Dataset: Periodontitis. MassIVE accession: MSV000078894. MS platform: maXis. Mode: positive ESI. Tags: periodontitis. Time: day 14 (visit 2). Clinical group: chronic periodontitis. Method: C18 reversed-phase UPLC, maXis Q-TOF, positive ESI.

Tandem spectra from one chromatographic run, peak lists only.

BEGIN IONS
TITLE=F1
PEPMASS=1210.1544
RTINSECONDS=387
157.141 56
233.089 110
234.095 44
289.154 999
290.160 272
296.143 66
307.169 143
308.166 59
943.989 133
945.006 90
END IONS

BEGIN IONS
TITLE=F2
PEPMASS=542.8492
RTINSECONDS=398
218.967 85
345.941 85
392.834 169
411.867 96
418.355 86
428.850 102
429.842 107
430.841 101
446.855 158
454.931 93
464.873 177
484.518 85
489.486 102
498.492 999
498.991 121
499.480 90
500.477 82
507.497 826
507.994 127
510.000 132
516.499 107
518.993 175
END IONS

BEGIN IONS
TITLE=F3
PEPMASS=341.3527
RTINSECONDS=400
186.876 87
212.921 67
238.884 85
256.267 64
262.896 81
283.894 91
297.895 65
302.193 81
311.231 125
315.883 83
318.902 83
323.217 98
324.893 73
325.265 85
325.322 127
327.899 92
329.895 80
330.394 65
337.890 57
339.043 77
339.304 346
341.352 999
END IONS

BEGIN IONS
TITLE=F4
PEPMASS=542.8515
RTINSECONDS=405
238.958 82
392.827 87
394.832 101
410.827 94
424.380 94
428.854 140
433.939 89
442.482 105
446.161 91
453.940 89
454.926 99
464.872 112
480.483 228
480.987 100
489.491 97
498.491 999
498.673 110
498.989 330
507.499 573
508.007 221
510.000 109
516.986 113
END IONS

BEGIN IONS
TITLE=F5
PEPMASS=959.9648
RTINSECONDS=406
136.077 43
257.012 56
575.793 51
884.615 63
957.995 36
959.959 999
END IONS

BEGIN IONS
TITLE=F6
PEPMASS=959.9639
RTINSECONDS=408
119.092 94
120.078 98
129.098 54
218.082 74
369.183 61
520.776 58
579.731 84
659.498 72
730.820 90
753.422 68
826.764 79
860.076 73
959.964 999
END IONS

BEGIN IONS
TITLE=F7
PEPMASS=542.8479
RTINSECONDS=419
175.988 93
350.870 83
352.874 102
368.892 114
428.857 111
429.853 73
430.849 72
433.946 181
442.489 96
446.868 155
454.932 77
480.487 170
480.983 108
481.463 81
498.493 999
498.992 211
499.516 84
504.207 81
507.498 534
507.992 166
509.992 102
516.508 85
END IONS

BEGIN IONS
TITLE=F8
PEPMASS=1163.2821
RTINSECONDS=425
47.943 53
242.283 999
243.286 261
323.310 65
922.012 271
922.994 142
END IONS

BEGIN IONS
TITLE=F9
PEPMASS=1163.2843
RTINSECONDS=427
242.285 999
243.285 222
244.290 48
677.691 64
922.000 318
923.012 112
END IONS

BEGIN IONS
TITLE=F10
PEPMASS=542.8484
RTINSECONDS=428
251.063 64
359.857 66
368.890 69
428.861 104
430.854 88
446.854 99
464.876 108
465.868 70
480.482 241
482.903 85
489.485 292
489.974 63
496.325 74
498.494 531
498.998 115
500.993 84
507.495 999
508.004 107
510.002 87
510.507 88
518.996 81
525.176 61
END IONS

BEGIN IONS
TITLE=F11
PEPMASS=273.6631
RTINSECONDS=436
104.108 78
118.918 56
134.945 86
162.951 48
172.954 42
174.128 44
180.953 50
198.932 293
206.880 49
208.964 48
212.929 64
214.916 109
216.944 343
217.937 45
233.895 42
234.921 67
234.952 999
235.952 161
252.963 188
253.957 54
257.966 110
260.911 99
END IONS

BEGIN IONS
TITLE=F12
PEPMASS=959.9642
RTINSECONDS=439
172.829 38
860.904 39
884.302 39
957.512 25
957.960 26
959.964 999
END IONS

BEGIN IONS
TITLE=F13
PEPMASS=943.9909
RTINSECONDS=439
70.083 54
152.085 60
599.242 59
941.513 102
943.993 999
END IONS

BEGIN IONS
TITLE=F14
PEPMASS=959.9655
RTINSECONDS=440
266.121 61
371.236 62
623.299 61
689.880 66
704.039 65
858.082 71
957.977 68
959.959 999
END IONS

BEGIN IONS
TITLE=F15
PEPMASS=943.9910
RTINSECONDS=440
825.276 47
874.189 72
941.525 121
943.994 999
END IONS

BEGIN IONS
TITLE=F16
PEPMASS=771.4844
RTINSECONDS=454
427.266 57
702.679 57
717.690 48
730.700 47
771.489 999
END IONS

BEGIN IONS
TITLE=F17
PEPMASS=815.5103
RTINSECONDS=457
184.072 20
295.206 17
381.871 22
495.602 24
538.332 22
692.701 20
740.085 30
809.863 19
815.511 999
END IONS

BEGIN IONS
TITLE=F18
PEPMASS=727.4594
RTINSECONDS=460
155.072 6
184.074 9
186.086 11
200.111 11
214.111 5
214.159 7
274.143 6
359.214 6
442.766 7
479.247 11
496.720 9
589.357 8
636.723 6
641.348 6
642.348 7
662.726 5
694.886 8
723.011 6
725.570 5
727.461 999
END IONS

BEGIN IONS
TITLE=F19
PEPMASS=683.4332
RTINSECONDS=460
199.092 17
214.118 19
379.152 20
435.269 13
474.485 21
543.157 17
597.323 25
683.435 999
END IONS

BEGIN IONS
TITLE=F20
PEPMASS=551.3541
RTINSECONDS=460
112.051 54
147.120 83
471.082 72
473.139 79
480.094 82
509.324 77
526.999 92
528.010 76
548.292 59
549.307 131
551.354 999
END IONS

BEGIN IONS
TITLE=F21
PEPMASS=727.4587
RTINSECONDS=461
156.046 25
186.082 15
605.710 22
670.719 15
727.457 999
END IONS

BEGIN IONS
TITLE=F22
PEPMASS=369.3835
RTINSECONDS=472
103.122 31
205.936 30
215.170 31
254.877 31
267.263 23
269.930 33
284.298 21
285.300 28
288.155 30
292.366 30
292.996 36
299.685 31
308.895 35
319.928 30
321.881 31
336.879 28
346.848 31
348.928 28
352.354 72
353.364 24
354.886 65
369.385 999
END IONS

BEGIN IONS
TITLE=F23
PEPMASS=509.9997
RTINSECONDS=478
142.065 72
155.062 49
166.052 41
243.118 41
329.883 40
413.505 57
415.180 65
422.805 58
424.332 48
426.825 46
429.832 43
433.196 103
434.177 43
436.353 42
446.849 45
467.353 69
486.486 46
507.327 999
507.418 58
507.433 45
508.216 65
508.333 779
END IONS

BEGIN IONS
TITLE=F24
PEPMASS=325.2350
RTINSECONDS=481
116.026 59
123.121 62
149.136 59
154.935 89
173.894 57
176.934 45
211.892 55
260.893 46
263.874 82
263.916 57
264.837 55
267.167 61
285.285 169
286.299 48
287.285 85
290.902 107
296.944 56
299.897 47
301.250 56
314.881 56
322.729 55
325.234 999
END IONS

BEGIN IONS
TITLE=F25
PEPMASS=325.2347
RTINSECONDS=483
119.085 64
130.999 71
142.979 73
227.884 104
235.869 72
236.854 71
246.864 71
255.871 76
260.905 118
267.265 74
285.171 55
285.280 218
286.273 109
290.898 202
293.909 62
293.936 73
300.907 118
301.910 52
322.722 117
322.927 53
323.254 176
325.234 999
END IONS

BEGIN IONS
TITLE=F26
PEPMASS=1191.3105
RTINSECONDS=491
270.315 999
271.320 140
537.276 36
910.233 37
922.007 176
923.009 47
923.993 27
1150.104 38
END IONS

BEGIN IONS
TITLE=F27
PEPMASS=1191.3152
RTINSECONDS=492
270.315 999
271.318 319
272.323 61
922.006 209
923.006 23
924.040 22
END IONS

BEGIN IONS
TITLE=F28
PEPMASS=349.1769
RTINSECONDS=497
163.957 67
218.894 79
230.914 64
236.909 100
242.912 62
244.913 100
256.893 94
257.877 71
263.922 75
266.877 63
282.893 66
286.861 64
288.902 65
291.895 63
294.355 67
299.898 160
302.865 95
315.009 70
319.893 70
330.889 62
331.380 94
349.179 999
END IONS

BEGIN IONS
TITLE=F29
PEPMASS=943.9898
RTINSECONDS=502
822.940 51
903.661 41
943.991 999
END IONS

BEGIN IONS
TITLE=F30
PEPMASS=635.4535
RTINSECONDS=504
239.811 74
337.207 702
338.210 219
355.213 919
356.222 155
373.225 698
374.237 92
375.235 86
428.854 103
446.865 59
450.817 68
464.884 63
465.878 79
485.175 82
486.322 107
500.249 91
532.085 72
546.893 72
581.188 78
617.111 63
633.524 60
635.453 999
END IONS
